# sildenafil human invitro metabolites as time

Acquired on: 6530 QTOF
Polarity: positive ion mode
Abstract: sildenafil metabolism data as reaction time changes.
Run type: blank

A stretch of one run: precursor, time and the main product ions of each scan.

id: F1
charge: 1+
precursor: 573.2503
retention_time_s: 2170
ions:
  109.1014: 2
  253.1009: 3
  271.1146: 6
  325.1219: 3
  343.1342: 30
  344.1403: 5
  485.1997: 2
  501.2266: 14
  502.2280: 4
  573.2480: 100

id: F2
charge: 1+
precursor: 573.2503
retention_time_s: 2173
ions:
  253.1006: 2
  271.1153: 4
  272.1230: 1
  325.1247: 1
  343.1342: 33
  344.1378: 6
  485.1935: 2
  501.2268: 13
  502.2287: 3
  573.2482: 100

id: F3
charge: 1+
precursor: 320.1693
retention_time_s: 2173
ions:
  100.0468: 100
  101.0521: 15
  117.0666: 13
  121.1059: 13
  159.1154: 22
  171.1180: 22
  197.0474: 29
  201.1572: 13
  202.0753: 12
  245.0494: 27

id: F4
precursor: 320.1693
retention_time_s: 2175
ions:
  100.0466: 100
  105.0672: 18
  119.0816: 20
  124.0834: 14
  133.0614: 11
  145.0956: 14
  174.0777: 13
  215.0693: 19
  223.1114: 12
  306.1375: 17

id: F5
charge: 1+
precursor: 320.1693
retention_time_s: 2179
ions:
  100.0482: 100
  101.0518: 20
  105.0551: 14
  125.0560: 21
  138.0429: 20
  148.1161: 15
  152.0600: 16
  159.0781: 14
  162.9451: 14
  204.0788: 12

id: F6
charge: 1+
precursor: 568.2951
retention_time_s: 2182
ions:
  100.0468: 100
  101.0490: 11
  105.0678: 3
  119.0851: 4
  129.0671: 3
  143.0757: 4
  184.0745: 3
  283.2648: 3
  311.2820: 4
  312.3014: 4

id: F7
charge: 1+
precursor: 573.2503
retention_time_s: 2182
ions:
  253.1024: 2
  271.1147: 6
  325.1234: 3
  343.1358: 31
  344.1364: 7
  345.1485: 1
  415.1008: 2
  501.2275: 13
  502.2311: 6
  573.2493: 100

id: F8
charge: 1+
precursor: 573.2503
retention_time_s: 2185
ions:
  253.1025: 2
  271.1121: 5
  295.3002: 2
  325.1232: 2
  343.1343: 27
  344.1423: 4
  485.2028: 2
  501.2276: 13
  502.2285: 4
  573.2500: 100

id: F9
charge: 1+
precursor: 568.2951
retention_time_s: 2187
ions:
  100.0474: 100
  101.0504: 13
  105.0693: 3
  107.0833: 3
  109.1004: 4
  117.0542: 3
  184.0719: 7
  187.1098: 3
  275.1782: 5
  312.2800: 3

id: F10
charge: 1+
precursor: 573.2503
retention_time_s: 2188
ions:
  109.1011: 2
  121.1036: 1
  271.1154: 4
  325.1223: 4
  343.1350: 36
  344.1399: 6
  485.1904: 1
  501.2276: 14
  502.2324: 3
  573.2505: 100

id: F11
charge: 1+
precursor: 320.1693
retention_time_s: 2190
ions:
  100.0476: 100
  100.9915: 16
  109.1050: 13
  120.0854: 11
  125.0569: 28
  143.0258: 12
  155.0857: 14
  159.1073: 18
  195.1838: 22
  307.1866: 14

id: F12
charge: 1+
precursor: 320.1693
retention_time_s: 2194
ions:
  100.0462: 100
  101.0479: 41
  107.0866: 22
  109.1002: 30
  119.0813: 22
  125.0589: 25
  131.0437: 28
  184.0834: 39
  207.1098: 27
  263.2481: 36

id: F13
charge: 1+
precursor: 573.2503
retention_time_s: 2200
ions:
  271.1106: 5
  295.3084: 2
  325.1208: 2
  343.1349: 30
  344.1395: 6
  345.1360: 2
  485.1944: 2
  501.2263: 13
  502.2261: 3
  573.2482: 100

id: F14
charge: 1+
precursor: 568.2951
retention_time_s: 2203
ions:
  100.0472: 100
  101.0531: 11
  143.0717: 8
  146.9760: 3
  184.0746: 4
  198.1284: 4
  251.1306: 3
  253.1679: 3
  311.2950: 3
  325.1207: 3

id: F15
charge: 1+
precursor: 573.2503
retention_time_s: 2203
ions:
  253.0993: 4
  271.1129: 5
  325.1229: 2
  343.1346: 35
  344.1394: 6
  345.1437: 1
  485.1891: 3
  501.2270: 15
  502.2294: 5
  573.2497: 100

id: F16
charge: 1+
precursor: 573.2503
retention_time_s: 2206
ions:
  253.1045: 2
  271.1152: 5
  289.1214: 1
  325.1252: 3
  343.1346: 29
  344.1362: 4
  485.1998: 2
  501.2301: 13
  502.2343: 4
  573.2490: 100

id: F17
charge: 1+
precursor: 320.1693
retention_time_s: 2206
ions:
  100.0464: 100
  105.0660: 47
  119.0805: 18
  125.0541: 34
  141.0663: 30
  143.0838: 34
  148.1137: 19
  201.0754: 27
  275.0723: 23
  311.1537: 19

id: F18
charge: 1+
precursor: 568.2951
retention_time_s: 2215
ions:
  100.0467: 100
  101.0509: 7
  104.1066: 5
  122.0990: 4
  133.0957: 4
  135.0763: 4
  143.0662: 8
  213.1422: 5
  311.2918: 4
  325.1238: 3

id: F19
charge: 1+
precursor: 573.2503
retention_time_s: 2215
ions:
  253.1023: 3
  271.1119: 3
  325.1286: 1
  343.1341: 29
  344.1369: 7
  485.1968: 1
  501.2272: 13
  502.2300: 4
  503.2379: 1
  573.2490: 100

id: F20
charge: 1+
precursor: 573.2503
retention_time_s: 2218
ions:
  107.0874: 1
  253.0997: 2
  271.1137: 4
  325.1245: 3
  343.1350: 27
  344.1379: 5
  485.1981: 2
  501.2284: 13
  502.2280: 3
  573.2491: 100

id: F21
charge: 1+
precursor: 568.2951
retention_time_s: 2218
ions:
  100.0471: 100
  101.0500: 9
  105.1112: 3
  137.0871: 3
  143.0744: 3
  175.1371: 3
  185.1251: 4
  213.1481: 4
  311.2823: 4
  523.3538: 4

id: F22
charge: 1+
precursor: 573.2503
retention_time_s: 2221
ions:
  253.1016: 3
  271.1144: 4
  272.1178: 1
  325.1273: 2
  343.1346: 32
  344.1392: 6
  485.1978: 1
  501.2278: 10
  502.2351: 3
  573.2491: 100

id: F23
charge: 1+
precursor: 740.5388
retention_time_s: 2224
ions:
  109.0988: 6
  121.1015: 3
  123.1172: 3
  133.0858: 7
  184.0715: 7
  309.2772: 100
  310.2795: 31
  311.2870: 5
  313.2726: 12
  601.5217: 5

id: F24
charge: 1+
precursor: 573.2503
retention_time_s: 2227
ions:
  253.1070: 1
  271.1144: 5
  289.1210: 2
  325.1207: 3
  343.1353: 31
  344.1399: 6
  345.1417: 2
  501.2292: 13
  502.2354: 4
  573.2499: 100

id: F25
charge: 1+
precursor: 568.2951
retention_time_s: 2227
ions:
  100.0473: 100
  101.0490: 13
  102.0924: 2
  111.0419: 3
  143.0673: 2
  147.1182: 3
  186.0934: 2
  189.0837: 4
  283.2611: 3
  325.1276: 6

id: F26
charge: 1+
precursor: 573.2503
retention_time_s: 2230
ions:
  184.0699: 1
  253.1010: 3
  271.1142: 4
  343.1342: 31
  344.1386: 4
  485.1907: 1
  501.2278: 12
  502.2301: 5
  503.2406: 1
  573.2492: 100

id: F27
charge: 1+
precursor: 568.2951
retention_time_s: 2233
ions:
  100.0474: 100
  101.0538: 12
  109.0999: 3
  129.0890: 4
  133.0842: 5
  143.0663: 5
  173.0906: 3
  199.1323: 6
  213.1414: 3
  283.2579: 3

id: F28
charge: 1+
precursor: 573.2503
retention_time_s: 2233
ions:
  100.0469: 1
  271.1148: 3
  289.1226: 2
  325.1213: 1
  343.1338: 30
  344.1381: 8
  485.1954: 2
  501.2283: 14
  502.2281: 5
  573.2485: 100

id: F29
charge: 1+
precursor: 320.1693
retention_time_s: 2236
ions:
  100.0464: 100
  101.0514: 14
  107.0820: 12
  113.1000: 18
  120.0783: 33
  153.0199: 15
  178.0825: 15
  202.1574: 15
  205.0963: 20
  246.1061: 12

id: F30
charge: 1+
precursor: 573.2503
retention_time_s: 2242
ions:
  203.1040: 1
  271.1103: 4
  272.1157: 1
  325.1195: 3
  343.1325: 28
  344.1360: 6
  485.1928: 2
  501.2267: 12
  502.2333: 4
  573.2482: 100

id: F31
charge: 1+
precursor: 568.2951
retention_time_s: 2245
ions:
  100.0467: 100
  101.0510: 13
  113.0571: 3
  133.0847: 5
  135.1164: 3
  171.0621: 3
  199.1281: 3
  217.1117: 3
  249.1557: 2
  283.2623: 3

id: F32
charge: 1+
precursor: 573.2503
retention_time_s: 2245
ions:
  253.1045: 1
  271.1123: 6
  325.1251: 4
  343.1341: 30
  344.1367: 6
  345.1356: 1
  485.1906: 2
  501.2260: 14
  502.2360: 4
  573.2482: 100

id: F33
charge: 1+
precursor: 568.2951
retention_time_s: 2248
ions:
  100.0471: 100
  101.0489: 12
  133.0851: 4
  143.0703: 3
  199.1284: 3
  216.1266: 3
  229.1222: 3
  262.1355: 2
  267.1729: 2
  287.1497: 3

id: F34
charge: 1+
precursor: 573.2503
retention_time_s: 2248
ions:
  239.0942: 1
  253.1017: 1
  271.1120: 5
  325.1260: 3
  343.1335: 30
  344.1372: 5
  485.1894: 2
  501.2247: 10
  502.2255: 3
  573.2479: 100

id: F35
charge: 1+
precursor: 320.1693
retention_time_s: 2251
ions:
  100.0468: 100
  100.9889: 18
  101.0451: 15
  113.0376: 24
  125.0578: 42
  130.8852: 11
  135.0040: 13
  147.1111: 16
  162.8932: 11
  223.0736: 13

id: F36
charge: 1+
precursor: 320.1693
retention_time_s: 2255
ions:
  100.0474: 100
  109.1019: 36
  110.9686: 18
  121.0238: 17
  125.0562: 36
  147.0821: 18
  149.0178: 18
  158.9177: 17
  161.0223: 19
  272.9449: 26

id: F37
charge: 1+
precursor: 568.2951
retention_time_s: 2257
ions:
  100.0470: 100
  101.0508: 11
  113.0583: 3
  143.0672: 7
  215.1245: 3
  246.0859: 2
  287.1462: 3
  311.2809: 4
  347.1982: 2

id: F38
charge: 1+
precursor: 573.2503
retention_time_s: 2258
ions:
  253.0999: 3
  271.1098: 5
  325.1191: 4
  326.1232: 2
  343.1335: 29
  344.1393: 4
  485.1956: 2
  501.2253: 11
  502.2301: 6
  573.2478: 100

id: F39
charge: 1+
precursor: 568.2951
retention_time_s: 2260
ions:
  100.0467: 100
  101.0507: 8
  102.0497: 3
  104.1058: 3
  117.0522: 4
  143.0710: 2
  287.1492: 4

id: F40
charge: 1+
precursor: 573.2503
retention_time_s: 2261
ions:
  115.0705: 2
  253.1002: 3
  271.1158: 3
  343.1334: 33
  344.1380: 3
  345.1354: 2
  485.1978: 3
  501.2256: 19
  502.2369: 3
  573.2473: 100

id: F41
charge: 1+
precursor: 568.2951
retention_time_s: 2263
ions:
  100.0467: 100
  101.0532: 14
  103.0363: 3
  104.1058: 2
  109.1015: 2
  120.9630: 2
  129.0428: 2
  143.0692: 4
  232.8153: 2
  287.1475: 4

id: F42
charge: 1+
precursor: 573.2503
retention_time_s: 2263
ions:
  121.0979: 2
  184.0677: 2
  253.1035: 3
  271.1111: 8
  325.1170: 3
  343.1375: 36
  344.1364: 8
  501.2268: 15
  502.2234: 3
  573.2469: 100

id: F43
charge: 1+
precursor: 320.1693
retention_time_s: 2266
ions:
  100.0473: 100
  105.0671: 26
  121.0308: 36
  125.0233: 25
  125.0580: 38
  149.0192: 78
  151.0029: 27
  155.0789: 40
  158.9672: 23
  180.9302: 22

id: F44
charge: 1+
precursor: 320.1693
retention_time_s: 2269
ions:
  100.0489: 100
  100.0966: 13
  101.0500: 13
  105.0715: 18
  110.9764: 36
  125.0586: 28
  149.0234: 17
  154.0925: 24
  173.0551: 14
  207.1064: 14

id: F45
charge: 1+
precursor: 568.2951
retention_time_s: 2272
ions:
  100.0466: 100
  100.1055: 3
  101.0488: 13
  104.1059: 5
  115.0360: 3
  197.0531: 2
  274.1287: 2
  287.1413: 3
  389.0631: 2
  390.0682: 2

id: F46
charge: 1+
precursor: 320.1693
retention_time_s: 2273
ions:
  100.0473: 100
  108.0827: 13
  126.0637: 21
  140.9197: 19
  149.0200: 15
  156.8857: 15
  171.1097: 31
  193.1078: 20
  200.8904: 12
  202.9946: 13

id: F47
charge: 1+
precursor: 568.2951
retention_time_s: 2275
ions:
  100.0469: 100
  101.0529: 14
  109.1000: 6
  116.0750: 3
  143.0654: 5
  147.1144: 3
  227.1141: 3
  276.1075: 5
  293.1803: 3
  325.1200: 3

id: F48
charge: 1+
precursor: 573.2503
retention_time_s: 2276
ions:
  147.1124: 3
  150.9998: 3
  271.1124: 6
  343.1343: 24
  344.1346: 8
  485.1882: 3
  501.2278: 9
  502.2341: 3
  535.3972: 3
  573.2468: 100

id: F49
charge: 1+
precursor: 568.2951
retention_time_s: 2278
ions:
  100.0473: 100
  101.0491: 9
  104.1045: 6
  107.0441: 4
  117.0514: 7
  143.0672: 7
  177.1236: 5
  214.9265: 4
  261.1138: 4
  287.1409: 4

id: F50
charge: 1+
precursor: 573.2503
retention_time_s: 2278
ions:
  197.1277: 3
  201.0838: 3
  239.1380: 3
  263.1018: 3
  271.1076: 7
  343.1332: 24
  344.1321: 5
  501.2227: 16
  531.2219: 3
  573.2472: 100

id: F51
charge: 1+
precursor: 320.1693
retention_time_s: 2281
ions:
  100.0449: 100
  102.9300: 18
  110.9756: 29
  122.1028: 21
  125.0579: 59
  129.8923: 21
  148.9672: 35
  179.8723: 18
  184.9336: 19
  202.9049: 17

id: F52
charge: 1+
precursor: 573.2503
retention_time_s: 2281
ions:
  142.0217: 4
  192.9396: 4
  193.0931: 5
  239.0945: 4
  303.2307: 3
  325.1201: 4
  343.1363: 27
  501.2209: 10
  502.2274: 10
  573.2439: 100

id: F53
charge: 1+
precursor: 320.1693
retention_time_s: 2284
ions:
  100.0481: 100
  100.9927: 19
  101.0646: 17
  107.0779: 16
  109.0980: 24
  127.0201: 22
  135.0710: 17
  143.0772: 21
  158.8972: 16
  244.8490: 14

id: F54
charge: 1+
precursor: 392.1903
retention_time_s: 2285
ions:
  100.0489: 100
  104.1089: 38
  107.0800: 47
  130.0490: 63
  149.0163: 48
  157.9628: 53
  162.8698: 38
  178.8857: 83
  193.0474: 52
  200.9012: 31

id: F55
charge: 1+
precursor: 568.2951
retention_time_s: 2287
ions:
  100.0464: 100
  101.0476: 12
  125.0566: 4
  127.0716: 3
  141.0135: 4
  155.1037: 4
  159.0775: 3
  233.0599: 3
  261.0443: 3
  322.0800: 7

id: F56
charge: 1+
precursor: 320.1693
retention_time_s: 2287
ions:
  100.0496: 100
  101.0502: 41
  121.0991: 23
  125.0584: 26
  130.8867: 24
  143.0776: 26
  147.0809: 65
  164.9103: 24
  166.0855: 51
  202.9020: 24

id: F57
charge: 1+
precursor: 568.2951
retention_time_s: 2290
ions:
  100.0477: 100
  101.0515: 24
  107.0796: 7
  115.0769: 7
  117.0485: 5
  125.0513: 5
  143.0705: 19
  215.0916: 6
  288.1983: 8
  325.8660: 6

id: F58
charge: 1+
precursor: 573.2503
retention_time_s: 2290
ions:
  158.9936: 7
  271.1092: 7
  343.1386: 50
  446.2729: 7
  458.2059: 7
  485.1897: 8
  501.2304: 30
  502.2312: 8
  502.3785: 8
  573.2497: 100

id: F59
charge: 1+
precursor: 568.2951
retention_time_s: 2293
ions:
  100.0474: 100
  117.0518: 16
  117.0775: 5
  143.0686: 10
  199.1279: 5
  215.0951: 10
  215.9130: 7
  373.7506: 6
  384.7533: 5
  508.6805: 5

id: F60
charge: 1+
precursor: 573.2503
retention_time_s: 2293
ions:
  121.0992: 15
  203.8902: 7
  252.8029: 8
  253.0932: 10
  343.1296: 31
  344.1334: 26
  370.0310: 12
  501.2375: 32
  502.2278: 20
  573.2487: 100

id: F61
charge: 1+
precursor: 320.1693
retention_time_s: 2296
ions:
  100.0490: 100
  104.9662: 36
  115.0349: 25
  125.0573: 67
  143.0356: 99
  144.9106: 31
  156.9852: 38
  160.9823: 46
  200.9403: 25
  202.9079: 32

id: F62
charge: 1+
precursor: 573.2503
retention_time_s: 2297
ions:
  123.9834: 8
  129.1248: 13
  136.0757: 13
  337.1120: 8
  343.1254: 38
  344.1323: 19
  449.3641: 8
  501.2365: 7
  555.1817: 9
  573.2487: 100

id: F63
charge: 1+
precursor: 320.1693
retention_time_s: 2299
ions:
  100.0465: 100
  125.0597: 27
  132.9016: 31
  163.0341: 16
  197.0626: 26
  202.9144: 21
  218.9952: 19
  229.0480: 18
  254.9966: 23
  267.0388: 26

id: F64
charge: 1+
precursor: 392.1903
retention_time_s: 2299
ions:
  100.0463: 100
  110.0789: 41
  133.0934: 45
  149.0195: 43
  151.0410: 36
  173.0382: 34
  216.8764: 31
  286.8706: 27
  292.8318: 52
  306.1225: 47

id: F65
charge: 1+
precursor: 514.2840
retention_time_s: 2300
ions:
  100.0468: 100
  125.0522: 63
  137.1286: 31
  149.0891: 56
  204.8693: 47
  208.8923: 25
  220.8777: 48
  241.0766: 39
  281.0896: 46
  338.0751: 25

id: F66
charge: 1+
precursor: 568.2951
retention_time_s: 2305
ions:
  100.0465: 100
  112.0343: 5
  140.0326: 11
  143.0670: 16
  154.0483: 5
  181.1001: 12
  204.9693: 5
  271.1054: 10
  448.8779: 5
  547.2053: 5

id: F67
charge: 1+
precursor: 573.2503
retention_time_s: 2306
ions:
  100.0474: 20
  163.9452: 12
  211.0552: 14
  239.0959: 21
  271.0876: 15
  302.8104: 15
  310.8027: 20
  344.1235: 15
  417.5034: 16
  573.2540: 100

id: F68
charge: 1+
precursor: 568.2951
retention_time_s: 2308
ions:
  100.0469: 100
  101.0425: 33
  107.0855: 13
  111.0517: 16
  172.0676: 22
  212.1055: 62
  225.1354: 33
  271.1095: 19
  424.7632: 14
  492.2952: 28

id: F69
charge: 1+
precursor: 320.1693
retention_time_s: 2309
ions:
  100.0461: 100
  101.0558: 72
  118.9184: 42
  125.0227: 42
  135.1159: 52
  161.0504: 48
  202.9020: 41
  204.9451: 45
  240.8090: 59
  266.8163: 47

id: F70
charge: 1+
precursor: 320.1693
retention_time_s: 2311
ions:
  100.0457: 66
  128.9445: 27
  137.9220: 57
  158.9006: 28
  176.8855: 29
  184.8983: 41
  200.8856: 63
  202.9052: 100
  220.9131: 72
  256.8235: 41

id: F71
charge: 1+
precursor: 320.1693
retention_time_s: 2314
ions:
  114.9746: 46
  128.8735: 40
  134.8903: 30
  134.9629: 32
  162.9090: 30
  185.8795: 54
  202.9086: 100
  206.9311: 31
  214.8576: 67
  256.8231: 48

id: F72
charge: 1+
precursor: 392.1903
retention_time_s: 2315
ions:
  140.0668: 65
  145.0402: 38
  154.9689: 27
  230.8672: 100
  232.9320: 48
  269.7954: 30
  292.8468: 39
  299.3106: 22
  304.8037: 48
  381.8758: 16

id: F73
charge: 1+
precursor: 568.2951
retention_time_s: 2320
ions:
  100.0504: 100
  101.0822: 10
  117.0569: 26
  163.0839: 8
  214.8966: 10
  225.1185: 9
  270.1460: 20
  406.8369: 7
  420.7135: 8
  453.6814: 9

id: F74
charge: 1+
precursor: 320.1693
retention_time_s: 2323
ions:
  101.0589: 40
  130.8967: 100
  140.9076: 31
  140.9505: 32
  160.9060: 66
  182.9049: 32
  184.8919: 38
  202.9118: 52
  213.8460: 49
  220.9172: 55

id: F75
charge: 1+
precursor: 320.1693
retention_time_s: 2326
ions:
  100.0460: 19
  102.9398: 32
  112.8981: 32
  122.9406: 46
  154.9856: 19
  156.9137: 24
  158.8867: 51
  184.8941: 53
  202.9072: 100
  256.8169: 19

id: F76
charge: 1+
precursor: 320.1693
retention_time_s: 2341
ions:
  111.8927: 14
  130.0125: 9
  134.9019: 15
  159.9222: 47
  184.8857: 16
  202.9091: 100
  214.8577: 50
  215.8641: 17
  244.8736: 26
  271.8451: 14

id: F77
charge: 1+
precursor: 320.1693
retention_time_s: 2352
ions:
  100.9303: 22
  147.0051: 11
  151.0356: 12
  158.9036: 12
  159.9162: 7
  162.9035: 7
  172.8594: 17
  183.0448: 52
  202.9091: 100
  216.0562: 5

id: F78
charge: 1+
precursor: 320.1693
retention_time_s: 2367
ions:
  118.0825: 34
  130.8879: 14
  140.9533: 15
  176.0067: 16
  184.8888: 27
  202.9057: 100
  215.8595: 33
  216.8538: 32
  244.8749: 25
  256.8194: 15

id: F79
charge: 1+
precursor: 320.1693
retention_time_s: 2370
ions:
  128.8873: 21
  129.8837: 15
  130.0975: 27
  132.8965: 21
  158.9142: 11
  160.9812: 10
  163.1004: 24
  174.8573: 13
  202.9019: 100
  220.9163: 11

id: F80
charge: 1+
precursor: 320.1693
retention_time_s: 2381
ions:
  112.9037: 89
  112.9697: 23
  140.9109: 39
  140.9556: 30
  140.9922: 58
  159.8964: 29
  202.9087: 100
  209.8516: 34
  220.9089: 34
  256.8070: 37

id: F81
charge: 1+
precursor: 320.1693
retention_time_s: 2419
ions:
  132.9120: 31
  148.8394: 29
  150.8331: 91
  156.8913: 27
  170.9198: 33
  184.8966: 35
  202.9089: 100
  214.8535: 45
  220.9136: 47
  232.8650: 25

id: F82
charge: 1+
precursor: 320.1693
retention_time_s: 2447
ions:
  113.0595: 29
  116.9407: 19
  131.0346: 37
  140.9039: 18
  142.8889: 21
  164.8297: 32
  184.8839: 30
  188.9105: 22
  202.9033: 100
  248.8720: 21

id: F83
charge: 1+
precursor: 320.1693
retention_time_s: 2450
ions:
  113.8876: 22
  134.8978: 19
  150.9057: 43
  152.9049: 60
  154.8871: 33
  160.9063: 36
  176.8779: 63
  176.9483: 18
  189.9452: 82
  202.8899: 100

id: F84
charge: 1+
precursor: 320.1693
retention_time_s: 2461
ions:
  128.8896: 100
  142.9565: 34
  162.9070: 28
  172.9992: 29
  196.8586: 32
  202.9005: 41
  203.9016: 21
  214.8549: 25
  215.8652: 40
  256.8303: 26

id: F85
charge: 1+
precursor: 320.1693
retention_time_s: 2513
ions:
  133.8847: 26
  152.9076: 16
  160.9471: 16
  162.8277: 15
  168.8609: 22
  172.8619: 33
  178.8741: 21
  183.9092: 29
  202.9061: 100
  221.8124: 45

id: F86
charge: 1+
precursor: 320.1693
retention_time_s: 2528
ions:
  108.0847: 22
  114.9418: 19
  130.9777: 10
  144.9099: 23
  152.8998: 8
  173.8515: 7
  184.9006: 13
  202.9061: 100
  214.8485: 16
  256.9780: 6

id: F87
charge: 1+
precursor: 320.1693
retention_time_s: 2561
ions:
  125.0601: 42
  128.0601: 28
  143.1098: 19
  160.9834: 34
  162.9342: 64
  166.9916: 27
  186.8468: 43
  193.1376: 21
  202.9035: 100
  214.8556: 28
